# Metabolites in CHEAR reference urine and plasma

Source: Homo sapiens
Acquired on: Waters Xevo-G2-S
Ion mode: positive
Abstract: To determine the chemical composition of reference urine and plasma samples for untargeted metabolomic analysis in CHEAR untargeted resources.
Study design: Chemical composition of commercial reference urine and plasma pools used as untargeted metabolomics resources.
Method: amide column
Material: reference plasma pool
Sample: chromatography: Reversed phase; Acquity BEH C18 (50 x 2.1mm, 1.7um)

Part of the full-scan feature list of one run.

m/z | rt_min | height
701.010 | 1.56 | 3.8e3
714.079 | 1.56 | 3.1e3
699.011 | 1.56 | 3.0e3
811.132 | 1.56 | 2.9e3
419.038 | 1.56 | 2.5e3
656.025 | 1.56 | 2.0e3
813.112 | 1.56 | 1.8e3
758.065 | 1.56 | 1.7e3
611.357 | 1.56 | 1.7e3
102.128 | 1.58 | 6.2e3
453.208 | 1.58 | 2.2e3
471.088 | 1.58 | 2.1e3
699.409 | 1.58 | 1.7e3
558.437 | 1.58 | 1.6e3
174.184 | 1.60 | 5.9e3
657.002 | 1.60 | 2.6e3
590.397 | 1.62 | 2.8e3
349.178 | 1.62 | 2.7e3
94.065 | 1.62 | 1.9e3
520.318 | 1.62 | 1.8e3
699.005 | 1.62 | 1.7e3
409.181 | 1.64 | 3.3e3
546.419 | 1.64 | 3.0e3
499.398 | 1.65 | 6.2e3
713.066 | 1.65 | 4.0e3
242.286 | 1.65 | 1.7e3
634.453 | 1.67 | 1.1e4
181.072 | 1.67 | 3.0e3
428.377 | 1.67 | 2.0e3
170.117 | 1.67 | 1.8e3
426.358 | 1.69 | 1.1e4
546.399 | 1.69 | 7.6e3
722.510 | 1.69 | 6.5e3
205.079 | 1.69 | 5.0e3
634.424 | 1.69 | 3.2e3
564.363 | 1.69 | 2.5e3
472.337 | 1.69 | 2.3e3
590.464 | 1.69 | 1.9e3
678.478 | 1.70 | 8.1e3
400.349 | 1.70 | 5.8e3
305.154 | 1.70 | 4.9e3
195.124 | 1.70 | 4.1e3
356.266 | 1.70 | 3.6e3
349.184 | 1.70 | 2.9e3
239.149 | 1.72 | 1.7e4
590.428 | 1.72 | 1.0e4
424.342 | 1.72 | 8.2e3
400.342 | 1.72 | 7.7e3
284.206 | 1.72 | 6.1e3
261.131 | 1.72 | 4.3e3
400.291 | 1.72 | 2.3e3
235.182 | 1.72 | 2.1e3
548.323 | 1.72 | 2.0e3
400.321 | 1.72 | 1.8e3
283.175 | 1.74 | 2.0e4
327.201 | 1.74 | 1.4e4
328.232 | 1.74 | 8.3e3
425.306 | 1.74 | 3.4e3
678.445 | 1.74 | 2.9e3
312.237 | 1.74 | 2.6e3
723.517 | 1.74 | 2.1e3
398.323 | 1.74 | 2.1e3
372.314 | 1.74 | 1.8e3
393.211 | 1.74 | 1.7e3
503.380 | 1.74 | 1.6e3
344.227 | 1.75 | 3.0e4
300.201 | 1.75 | 1.1e4
678.515 | 1.75 | 2.2e3
388.253 | 1.77 | 3.3e4
498.394 | 1.77 | 1.6e4
335.198 | 1.77 | 1.3e4
370.294 | 1.77 | 8.9e3
279.093 | 1.77 | 4.1e3
714.096 | 1.77 | 2.8e3
356.278 | 1.77 | 2.1e3
548.330 | 1.77 | 1.9e3
547.333 | 1.77 | 1.7e3
635.432 | 1.77 | 1.7e3
432.280 | 1.79 | 3.3e4
335.201 | 1.79 | 1.3e4
368.278 | 1.79 | 6.2e3
678.487 | 1.79 | 6.1e3
344.280 | 1.79 | 5.9e3
74.097 | 1.79 | 5.1e3
415.257 | 1.79 | 3.7e3
591.357 | 1.79 | 2.6e3
546.370 | 1.79 | 2.3e3
711.142 | 1.79 | 1.9e3
460.275 | 1.79 | 1.7e3
476.308 | 1.80 | 2.0e4
342.263 | 1.80 | 7.7e3
371.230 | 1.80 | 5.8e3
172.115 | 1.80 | 2.8e3
656.029 | 1.80 | 2.1e3
361.979 | 1.80 | 2.0e3
362.972 | 1.80 | 1.9e3
265.101 | 1.80 | 1.8e3
116.053 | 1.80 | 1.8e3
713.137 | 1.80 | 1.8e3
655.037 | 1.82 | 7.6e3
200.128 | 1.82 | 4.9e3
766.531 | 1.82 | 3.6e3
356.272 | 1.82 | 2.9e3
635.376 | 1.82 | 2.3e3
353.124 | 1.82 | 2.3e3
459.281 | 1.82 | 2.3e3
592.361 | 1.82 | 1.8e3
825.227 | 1.82 | 1.8e3
316.248 | 1.84 | 1.8e4
130.050 | 1.84 | 6.3e3
769.151 | 1.84 | 5.8e3
258.217 | 1.84 | 5.2e3
502.373 | 1.84 | 4.9e3
524.355 | 1.84 | 3.5e3
655.007 | 1.84 | 3.2e3
359.983 | 1.84 | 3.1e3
713.056 | 1.84 | 2.8e3
711.056 | 1.84 | 2.5e3
590.454 | 1.84 | 2.4e3
771.155 | 1.84 | 2.1e3
195.121 | 1.84 | 1.9e3
613.387 | 1.84 | 1.9e3
362.980 | 1.84 | 1.8e3
185.128 | 1.86 | 1.4e4
520.332 | 1.86 | 1.1e4
153.066 | 1.86 | 9.1e3
476.286 | 1.86 | 5.5e3
499.399 | 1.86 | 5.2e3
473.101 | 1.86 | 3.4e3
591.433 | 1.86 | 2.8e3
635.390 | 1.86 | 2.7e3
126.091 | 1.86 | 2.5e3
714.108 | 1.86 | 2.3e3
701.010 | 1.86 | 2.1e3
810.559 | 1.86 | 2.1e3
657.403 | 1.86 | 1.9e3
416.249 | 1.86 | 1.9e3
723.510 | 1.86 | 1.8e3
314.233 | 1.87 | 1.2e4
564.362 | 1.87 | 5.7e3
471.104 | 1.87 | 4.0e3
134.060 | 1.87 | 3.1e3
608.384 | 1.87 | 3.1e3
590.397 | 1.87 | 2.6e3
172.111 | 1.89 | 2.1e3
414.298 | 1.91 | 5.1e3
232.026 | 1.91 | 3.3e3
425.301 | 1.91 | 2.3e3
288.216 | 1.93 | 6.0e3
365.155 | 1.93 | 4.8e3
450.321 | 1.93 | 3.4e3
437.237 | 1.93 | 1.7e3
265.119 | 1.94 | 1.7e4
409.183 | 1.94 | 5.7e3
453.210 | 1.94 | 5.1e3
365.162 | 1.94 | 4.4e3
200.131 | 1.94 | 3.3e3
305.156 | 1.94 | 2.6e3
567.329 | 1.94 | 2.5e3
530.407 | 1.94 | 2.3e3
554.455 | 1.94 | 2.3e3
618.456 | 1.94 | 2.3e3
154.051 | 1.94 | 2.0e3
372.260 | 1.96 | 7.1e3
310.200 | 1.96 | 6.3e3
460.311 | 1.96 | 3.6e3
497.239 | 1.96 | 3.6e3
486.370 | 1.96 | 1.9e3
611.374 | 1.96 | 1.8e3
662.492 | 1.96 | 1.7e3
416.285 | 1.98 | 4.0e3
284.195 | 1.98 | 2.1e3
813.115 | 1.98 | 2.0e3
504.340 | 1.98 | 1.9e3
611.356 | 2.00 | 1.8e3
499.392 | 2.01 | 5.0e3
114.066 | 2.01 | 3.0e3
574.430 | 2.01 | 2.5e3
260.187 | 2.01 | 2.5e3
425.307 | 2.01 | 2.3e3
757.079 | 2.01 | 2.2e3
750.546 | 2.01 | 1.9e3
97.076 | 2.01 | 1.7e3
104.107 | 2.03 | 1.0e5
130.159 | 2.03 | 3.9e4
286.201 | 2.03 | 1.8e4
766.525 | 2.03 | 2.7e3
722.495 | 2.03 | 2.2e3
177.102 | 2.05 | 6.2e3
524.353 | 2.05 | 5.0e3
590.428 | 2.05 | 4.5e3
655.032 | 2.05 | 3.8e3
767.156 | 2.05 | 3.5e3
432.291 | 2.05 | 3.3e3
432.267 | 2.05 | 3.0e3
836.586 | 2.05 | 2.1e3
418.048 | 2.05 | 1.8e3
635.465 | 2.05 | 1.6e3
711.095 | 2.06 | 6.0e3
432.276 | 2.06 | 5.0e3
